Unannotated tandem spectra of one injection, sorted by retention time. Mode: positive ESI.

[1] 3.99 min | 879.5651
strong (>30%): 440.2857 511.3233 327.2020 398.2389 256.1652 369.2488 395.2642 155.0699 466.3015 582.3602 298.2120 469.2761 508.3487 624.4061

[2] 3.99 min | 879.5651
strong (>30%): 861.5610 766.5071 808.5432 851.5799 737.5470
medium (5-30%): 834.5588 695.4897 624.4627 582.3755 653.3973 511.3243 666.5109 862.4517 763.6127

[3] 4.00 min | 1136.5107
strong (>30%): 1118.7701 603.3428 671.0580 327.0339 585.0106 499.2120 517.2640 431.1345 413.2268 689.3289 345.0652 240.9599 775.3659 756.9864

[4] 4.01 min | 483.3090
strong (>30%): 465.3003 483.3136 447.2896 135.1167 395.2573
medium (5-30%): 225.0755 397.2369 329.1745 133.1010 415.2468 243.1740 391.2270 409.2365 379.2270

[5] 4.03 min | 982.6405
strong (>30%): 609.3955 425.2639 591.3854 538.3476 496.3112 296.1963 510.3569
medium (5-30%): 328.2473 356.2428 397.2430 201.1232 314.2068 627.4061 478.3013

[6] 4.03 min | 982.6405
strong (>30%): 627.4633
medium (5-30%): 609.4919 964.6633
weak (<5%): 851.6602 558.5278 641.4470 591.4590

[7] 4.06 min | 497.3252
strong (>30%): 479.3159 497.3313 135.1166 461.3052 395.2574 239.0912 147.0802 411.2523 133.1009
medium (5-30%): 243.1740 339.1945 289.1429 429.2629 423.2524

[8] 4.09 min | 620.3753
strong (>30%): 507.3238 521.3416 592.4391 602.3223 544.3956 408.2434
medium (5-30%): 535.3016 575.4669 549.3539 309.1857 422.3481 295.1232 436.3134 603.3833

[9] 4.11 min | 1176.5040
strong (>30%): 1158.7551
medium (5-30%): 1144.7078 1140.7700 661.2835 1141.8773 1118.7537 1159.9241 1132.7418 1116.5087 1088.7086 1148.7894 794.7990 1157.9712 1063.8252

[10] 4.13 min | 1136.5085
strong (>30%): 327.0330 603.2714 413.0440 585.2440 499.0814 431.2727 517.2912 689.3340 1118.7982 345.0759 671.3710 241.0156 757.4534 775.4767

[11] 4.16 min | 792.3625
strong (>30%): 775.4212 517.2598 431.1772 774.5831 327.0307 345.1655 603.2980 240.9864
medium (5-30%): 689.3524 413.1413 585.1389 499.2011 259.0607 671.3570

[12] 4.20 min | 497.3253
strong (>30%): 479.3152 497.3296 461.3048 135.1165 395.2571 239.0911 147.0800 133.1008 411.2525
medium (5-30%): 243.1737 429.2628 289.1424 405.2417 339.1943

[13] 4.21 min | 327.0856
strong (>30%): 309.1642
medium (5-30%): 308.3161 227.0113 285.1939 310.2640 271.2151 299.3229 267.1887 313.1063 281.1491 83.1115 291.2587 269.2155 295.2310

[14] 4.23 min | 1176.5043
strong (>30%): 1158.7224
medium (5-30%): 1116.5979 1132.7218 1157.8665 963.5458 989.6041 1144.6111 1122.8632 1090.8348 1002.7297 1056.9796 661.4551 992.6445 1148.6863

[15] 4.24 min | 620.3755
strong (>30%): 507.2711 592.3798 521.3096 602.3737
medium (5-30%): 535.2706 408.2061 575.3914 549.3250 544.3632 295.0749 394.1734 603.4080 422.3389 390.1945

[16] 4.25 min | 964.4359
strong (>30%): 155.0699
medium (5-30%): 241.1065
weak (<5%): 259.1170 173.0805 345.1536

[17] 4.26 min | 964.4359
strong (>30%): 517.1623 431.1626 326.9185 603.2946 412.9671 689.3456 585.1073 240.9586 345.0687 499.1856 671.1249 947.4649 946.7058
medium (5-30%): 258.9881

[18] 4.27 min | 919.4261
strong (>30%): 901.5526
medium (5-30%): 883.3957 900.7909 887.6545 891.5154 847.4507 861.2253 875.5397 851.5184 859.5612 902.5405
weak (<5%): 806.6345 857.5062 849.5124

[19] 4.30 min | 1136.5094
strong (>30%): 585.0953 498.9589 517.2747 327.1547 603.3936 431.2048 413.0291 671.2637 689.2383 240.9748 345.1730 861.2705 757.4413 775.4659

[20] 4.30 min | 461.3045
strong (>30%): 443.2828
medium (5-30%): 425.3071 377.2022 419.2279 433.2649 405.2106 391.2446 359.2431 393.2793 341.2184 407.4316 444.2960
weak (<5%): 327.2128 307.2268

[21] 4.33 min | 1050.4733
strong (>30%): 603.2801 517.2150 327.0708 413.0175 1032.6165 499.0745 431.2206 671.1720 1033.5609 689.2942 585.3331 241.0987 345.1969 584.6606

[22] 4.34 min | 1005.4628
strong (>30%): 987.6950 987.0444
medium (5-30%): 988.7188 969.6561 892.5438 973.5631 937.5029 985.9987 947.7337 977.3044 978.2750 936.6964 961.0289 970.6595

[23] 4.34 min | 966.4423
strong (>30%): 326.9797 949.5248 518.2506 948.5234 240.9498 431.1262 691.3002 432.1398 519.2281 412.9799 604.2749 500.1865 605.2647 690.2797

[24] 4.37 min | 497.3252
strong (>30%): 479.3151 497.3289 461.3046 135.1165 395.2569 239.0911
medium (5-30%): 147.0800 411.2526 133.1008 243.1740 423.2519 429.2635 355.1891 405.2415

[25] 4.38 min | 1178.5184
strong (>30%): 1160.6417
medium (5-30%): 599.6487 1142.7686 1162.0280 1146.9496 1134.3235 1016.1059 1132.9032 1135.9045 1150.8098 1102.5792 663.6132 1169.3907
weak (<5%): 748.6087

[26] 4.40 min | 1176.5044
strong (>30%): 1158.7522 1140.6550 1085.5549 1132.7596 1159.6439 1098.7249 1094.8029 1028.6589 754.7664 1118.2141 744.4030 1092.5140 1002.0824
medium (5-30%): 929.8152

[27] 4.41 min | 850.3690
strong (>30%): 184.0729
medium (5-30%): 196.1336 227.0907 101.0592 832.5691 117.0920 224.1268 827.1630 409.1670 95.8898 704.8471 137.0401 511.6601 495.6936

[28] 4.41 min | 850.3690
strong (>30%): 832.5138
medium (5-30%): 814.6610 833.5031 571.2233 815.4300 489.2393 790.4555 627.4925 327.1171 822.5524 792.5823 818.5938 781.6069 796.6599

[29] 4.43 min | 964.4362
strong (>30%): 517.2679 603.3001 327.0162 431.2156 345.1395 689.3231 240.9835 585.1472 499.0289 947.6038 413.0807 671.4077
medium (5-30%): 946.7316 757.4691

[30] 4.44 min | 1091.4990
strong (>30%): 1073.6653
medium (5-30%): 1059.5991 1029.6758 1045.9365 1041.5627 1055.5673 1031.6294 651.9458 1007.5324 1074.8518 577.4859 1047.7782 1063.5533 517.1790

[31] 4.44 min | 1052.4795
strong (>30%): 326.9494 1034.8495 240.9572 518.2468 605.2792 604.2929 691.4201 1035.5620 431.1096 499.1439 432.2523 517.1866 413.2183 672.2930

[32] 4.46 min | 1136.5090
strong (>30%): 327.0087 585.2230 517.1815 413.1077 603.2526 689.2544 431.2792 499.2908 671.3252 345.1312 240.9537 757.2676 775.3607
medium (5-30%): 1119.6472

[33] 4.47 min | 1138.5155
strong (>30%): 327.0689 672.3482 499.1686 414.0342 604.3115 587.3087 412.9706 432.2070 517.2961 690.3157 586.2185 585.2071 241.1292 328.0724

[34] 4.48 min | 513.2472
strong (>30%): 495.2687 335.1642 349.1357
medium (5-30%): 477.3142 153.0404 331.1294 147.0163 171.0596 317.1736
weak (<5%): 313.1979 445.2707 299.1320 459.4127

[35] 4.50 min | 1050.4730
strong (>30%): 517.2645 603.3194 431.2027 326.9955 413.0461 241.0521 499.2252 671.4330 689.4527 757.3037 1033.6266 345.1588 585.3625 775.5056

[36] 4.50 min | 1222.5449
strong (>30%): 585.0888 412.9936 326.9918 499.1591 671.2501 517.1799 431.1538 603.2590 757.2813 689.2735 345.0770 1204.6696 241.0363
medium (5-30%): 775.4946

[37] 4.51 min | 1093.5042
strong (>30%): 1075.6331
medium (5-30%): 1057.6896 1061.7406 1049.8218 1056.4001 1033.7378 949.1594
weak (<5%): 1021.5422 599.4797 1035.7727 1031.7321 931.6785 1076.8148 705.4717

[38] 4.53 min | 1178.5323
strong (>30%): 1160.8813
medium (5-30%): 1135.9515 599.2515 1142.6833 663.5355 1120.9451 1161.8965 1162.6353 1090.5231 1015.9726 1106.4514 1146.7646 1128.2301 903.5841

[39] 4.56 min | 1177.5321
strong (>30%): 1159.7338 683.4359 259.2523 1145.6180 1121.7213
medium (5-30%): 1005.4736 584.8569 960.5178 1107.4626 1117.6896 965.8061 1105.7701 785.7781 578.5574

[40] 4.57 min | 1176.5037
strong (>30%): 1158.6436 748.3638 1163.0491
medium (5-30%): 1140.5940 650.3840 1046.9109 978.4097 790.5037 1132.8949 1109.3843 1164.5397 905.7959 1016.8037 750.2097

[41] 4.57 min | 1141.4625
strong (>30%): 1141.4642
medium (5-30%): 711.2827 625.2459 797.3186 539.2091 883.3558 969.3921 453.1722 1055.4286 367.1357
weak (<5%): 281.0989

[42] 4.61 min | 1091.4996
strong (>30%): 1073.7347
medium (5-30%): 1059.6222 1055.6941 1047.7869 1074.7213 1019.7138 1029.6486 1063.7729 1031.8650 1020.7116 1023.5674 835.8040
weak (<5%): 761.7587 978.8838

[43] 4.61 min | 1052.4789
strong (>30%): 155.0698
medium (5-30%): 156.0732 241.1063
weak (<5%): 157.0749 242.1080 259.1178 260.1207 173.0808 174.0825

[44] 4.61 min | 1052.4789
strong (>30%): 1034.6732
medium (5-30%): 1035.6346 605.3881 586.4022 431.1814 518.3146 604.3170 327.0613 241.0733 1008.4985 690.4615 673.3586 863.4670 345.2350

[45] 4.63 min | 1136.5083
strong (>30%): 413.0256 327.0416 603.2884 517.2130 499.1257 431.1909 671.2757 689.2792 585.3022 241.0576 345.0800 757.2592 775.4709 861.3860

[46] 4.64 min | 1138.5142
strong (>30%): 414.1490 517.2394 605.3201 241.0155 327.1847 345.0906 585.2495 604.3807 413.1170 500.2249 518.3190 499.2906 691.3252 586.3185

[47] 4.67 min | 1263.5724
strong (>30%): 1245.9269
medium (5-30%): 1227.7037 1231.5032 1245.1169 1195.6300 1219.7216 1194.8400 1232.1979 761.4454 957.4886 1233.7035 401.1902 1213.6886 331.1381

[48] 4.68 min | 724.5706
strong (>30%): 689.5491
medium (5-30%): 671.5724 706.4032 575.4474
weak (<5%): 688.4991 707.3936 670.9526 690.2244 656.2801 653.6163

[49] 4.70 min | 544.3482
strong (>30%): 445.3018 516.3545
medium (5-30%): 499.3546 526.3736 397.3167 346.2738 473.2937
weak (<5%): 417.3523 298.2189 455.2744 400.3003 525.5330

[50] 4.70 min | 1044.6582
strong (>30%): 661.4425 1026.7120 643.4624
medium (5-30%): 675.5008
weak (<5%): 592.5002 879.7458 861.7415 625.5838 662.6593 1008.8362

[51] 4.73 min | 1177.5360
strong (>30%): 1159.7207
medium (5-30%): 1090.8938 1103.0393 578.5180 1118.2054 1141.8860 776.5405 709.5352 1105.9559 899.3862 979.8769 490.2222 1161.3448 617.4101

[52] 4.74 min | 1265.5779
strong (>30%): 1247.7593 1247.1460
medium (5-30%): 1229.5973 1221.3083 1248.6586 1205.8696 1193.6093 1232.9895 833.2719 776.4358 1148.0215 716.1899 1233.8474 701.6277

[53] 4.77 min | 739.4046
strong (>30%): 721.4443 671.3272
medium (5-30%): 720.5942 599.3426 703.4500 683.3907 581.2908 677.3875 637.3945 722.4259 619.3368 653.3807 665.4185 711.4421

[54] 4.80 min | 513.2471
strong (>30%): 495.2694 335.1699
medium (5-30%): 349.1309 153.0225 171.0610 147.0161 317.1359 299.0897 477.2804 331.1691
weak (<5%): 313.1213 123.0215 161.0167 445.2193

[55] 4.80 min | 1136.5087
strong (>30%): 327.0489 585.1882 603.2486 499.1748 431.1906 517.2251 671.4283 413.1505 689.2454 345.1417 241.1280 757.2994 1119.6732 775.4349

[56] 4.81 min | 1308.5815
strong (>30%): 585.1231 671.2684 413.1433 327.0579 431.1574 757.2901 517.3044 603.3546 499.3026 689.4164 498.6912 843.4471 345.1528 775.4254

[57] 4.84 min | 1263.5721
strong (>30%): 1245.7191
medium (5-30%): 1231.7195 1219.9041 1244.7227 775.6196 1219.1438 1254.4298 789.6105 1161.5887 1194.6708 1076.6384 1201.5676 1175.7382 891.5710

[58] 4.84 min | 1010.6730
strong (>30%): 609.3954 538.3841 566.3825 453.2963 591.3875 384.2739
medium (5-30%): 496.3105 173.1287 435.2842 296.1965 201.1232 520.3743 314.2084 356.2756

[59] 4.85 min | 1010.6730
strong (>30%): 627.4189 992.7244
medium (5-30%): 609.4302 879.7123
weak (<5%): 628.1599 993.5743 974.6802 558.4576 641.5140 861.6553 966.6258 897.7246

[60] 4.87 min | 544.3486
strong (>30%): 445.2610 516.3513
medium (5-30%): 526.2989 499.2948 346.1897 397.2491 473.2395
weak (<5%): 417.2820 298.1190 455.3086 400.2876

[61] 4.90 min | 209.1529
strong (>30%): 191.1086 181.1171
medium (5-30%): 153.0655 163.1566 167.0887 173.1675 133.0236 149.1099 109.1304
weak (<5%): 193.0010 192.0796 123.1449 166.0741 165.1550

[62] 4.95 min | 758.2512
strong (>30%): 600.1471
medium (5-30%): 515.0577 713.2307 628.1418 532.0850
weak (<5%): 533.0688

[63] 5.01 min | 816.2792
strong (>30%): 563.1107 309.0833 399.1474
medium (5-30%): 427.1394 798.4821 291.0699 681.0969 545.2509 788.6194 426.5179 703.6551 653.1787 381.1180
weak (<5%): 517.1116

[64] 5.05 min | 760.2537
strong (>30%): 602.1463
medium (5-30%): 601.1503 715.2318 517.0571 630.1411
weak (<5%): 534.0828 600.1472 516.0618

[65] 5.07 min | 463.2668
strong (>30%): 463.2707 445.2574 427.2465 315.1949
medium (5-30%): 359.1845 307.1531 361.2001 343.1898 247.1327 113.0595 377.1938 289.1426 265.1426 333.2045

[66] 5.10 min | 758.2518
strong (>30%): 600.1472
medium (5-30%): 515.0577 713.2310 628.1417 532.0849
weak (<5%): 533.0703

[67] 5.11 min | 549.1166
strong (>30%): 531.3483 530.3467
medium (5-30%): 481.2793 513.3665 491.2142 521.2814 532.3581 463.3646 489.3992 479.3449 512.6078 493.2852 503.4224 461.3546

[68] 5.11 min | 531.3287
strong (>30%): 514.3469 480.3127 515.2580
medium (5-30%): 498.3124 496.2914 497.2686 462.3489 290.1921 513.5861 472.2173 464.2258 478.3564 274.2513 448.2547

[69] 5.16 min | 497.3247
strong (>30%): 147.0801 479.3158 497.3301 461.3050 171.1012
medium (5-30%): 305.1372 287.1269 153.0907 395.2567 161.0594 423.2513 111.0801 121.1009 149.0958

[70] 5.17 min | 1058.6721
strong (>30%): 643.3795 552.3970 625.3702 467.3112 201.1237 296.1952 352.2818
medium (5-30%): 461.2770 580.4025 534.3879 398.2915 397.2468 370.2967 380.2794

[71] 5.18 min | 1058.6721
strong (>30%): 661.4272 1040.7472 643.4495
medium (5-30%): 675.4771 1041.7261
weak (<5%): 893.7095 657.5312 1022.7361 875.6860 1014.6469 625.4979 1040.0737 592.5917 1026.6917

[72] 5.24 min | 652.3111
strong (>30%): 565.1561 467.1479 495.1199 449.1886 309.0782 477.2444 537.1678
medium (5-30%): 634.4559 379.1630 407.0532 635.3517 633.4904
weak (<5%): 290.9312 547.2919

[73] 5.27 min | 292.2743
strong (>30%): 243.2117
medium (5-30%): 273.2181 122.0549 242.2320
weak (<5%): 123.0183 244.1547 247.2856 255.3093 118.1054 274.2244

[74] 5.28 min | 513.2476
strong (>30%): 495.2675 335.1548 349.1551
medium (5-30%): 477.3187 442.3147 445.2411 317.1252 147.0546
weak (<5%): 171.0734 153.0523 414.3906 299.1559 469.3016 485.4096

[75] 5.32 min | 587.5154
strong (>30%): 569.4271 298.2450
medium (5-30%): 419.3764 551.3183 568.4406 272.2321 290.2645 570.4469 316.2623 519.3657 514.3842 527.3375 342.3661 543.5444

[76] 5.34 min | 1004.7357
strong (>30%): 986.6900 290.2311 987.7031 972.7103
medium (5-30%): 891.7161 976.7365 973.7278 969.6337 663.5239 968.6904 944.7556 705.5536 662.4589
weak (<5%): 661.4785

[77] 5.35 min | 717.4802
strong (>30%): 603.5111 688.5632 689.5239 604.4620 671.5415
medium (5-30%): 672.5184 699.4532 698.5169 602.4980 617.4633 490.3934 553.5088 687.7267 618.4786

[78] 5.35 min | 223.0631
strong (>30%): 207.0322 223.0640
medium (5-30%): 167.0338 209.0112

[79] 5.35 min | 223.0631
strong (>30%): 206.9784
medium (5-30%): 208.9820 205.1172 166.9524

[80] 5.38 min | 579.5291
strong (>30%): 561.3472
medium (5-30%): 562.3217 511.3452 543.3731 291.2525 290.2313 521.3890 495.3794 544.3499 535.4285 523.2841
weak (<5%): 477.3920 519.3016 493.3319

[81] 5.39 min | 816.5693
strong (>30%): 703.5613 798.6046 788.6647
medium (5-30%): 590.4604 771.6191 731.5540 477.3699 566.5267 658.4581 679.5580 799.5945 685.6045 364.2680
weak (<5%): 675.5922

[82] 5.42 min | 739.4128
strong (>30%): 711.4423 640.3633 721.4431 694.3965 493.2811
medium (5-30%): 592.3963 547.3566 671.3942 465.3016 720.5278 394.2100 703.4591 595.3837 620.4069

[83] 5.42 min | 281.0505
strong (>30%): 263.1696 245.1715 264.1571
medium (5-30%): 246.1535 225.0503
weak (<5%): 253.1603 142.0471 149.1571 165.0631 235.1592 170.1400 175.1618 179.1136 184.2189

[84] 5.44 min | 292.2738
strong (>30%): 243.2083 273.2426
medium (5-30%): 122.1352 244.2303 242.1802 123.0383 274.2716
weak (<5%): 118.1232 119.0986

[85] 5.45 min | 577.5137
strong (>30%): 290.2686 542.2526 288.2526
medium (5-30%): 147.0438 289.2559 309.1848 401.1932
weak (<5%): 524.2429 521.2442 559.3557 472.2516 135.1172 514.2646 121.1011

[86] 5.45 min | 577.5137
strong (>30%): 290.2236
medium (5-30%): 559.3727 288.2076 560.2714 542.2585
weak (<5%): 541.3168 521.2864 509.2939 558.6476 289.2798

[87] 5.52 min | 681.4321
strong (>30%): 534.3557 653.4671
medium (5-30%): 421.2914 663.4606 636.4817 568.4069
weak (<5%): 322.1820 393.2670 308.1998 645.4994 662.5927 487.4133 654.1624 534.9909

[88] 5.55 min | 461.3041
strong (>30%): 443.2642
medium (5-30%): 405.2284 377.2178 351.1802 425.2555 419.2662 433.2409 365.2525 393.1833 359.1500 339.1641 391.2878 415.2313 335.2516

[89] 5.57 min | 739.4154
strong (>30%): 711.5038 640.4496 721.4665 493.3303 694.4747 592.3842
medium (5-30%): 706.4930 547.3395 710.8910 465.3224 720.6525 394.2070 671.3821 707.5709

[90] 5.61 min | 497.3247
strong (>30%): 461.3043 147.0800 109.1007 479.3152 497.3293 171.1011
medium (5-30%): 153.0905 395.2564 135.1164 413.2670 343.1895 411.2516 355.1897 111.0801

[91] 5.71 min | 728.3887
strong (>30%): 439.3502 657.3782 629.3635 710.4575 558.3143 700.4713 536.4141 346.1525 488.2508 601.3589 465.3694 683.4644
medium (5-30%): 459.2140 340.2515

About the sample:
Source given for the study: soil microbial community
MS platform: LTQ Orbitrap Velos Pro
Time: 0 min after wet-up
Material: arid grassland soil
Method: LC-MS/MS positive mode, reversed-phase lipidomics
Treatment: dry soil, no rewetting
Study: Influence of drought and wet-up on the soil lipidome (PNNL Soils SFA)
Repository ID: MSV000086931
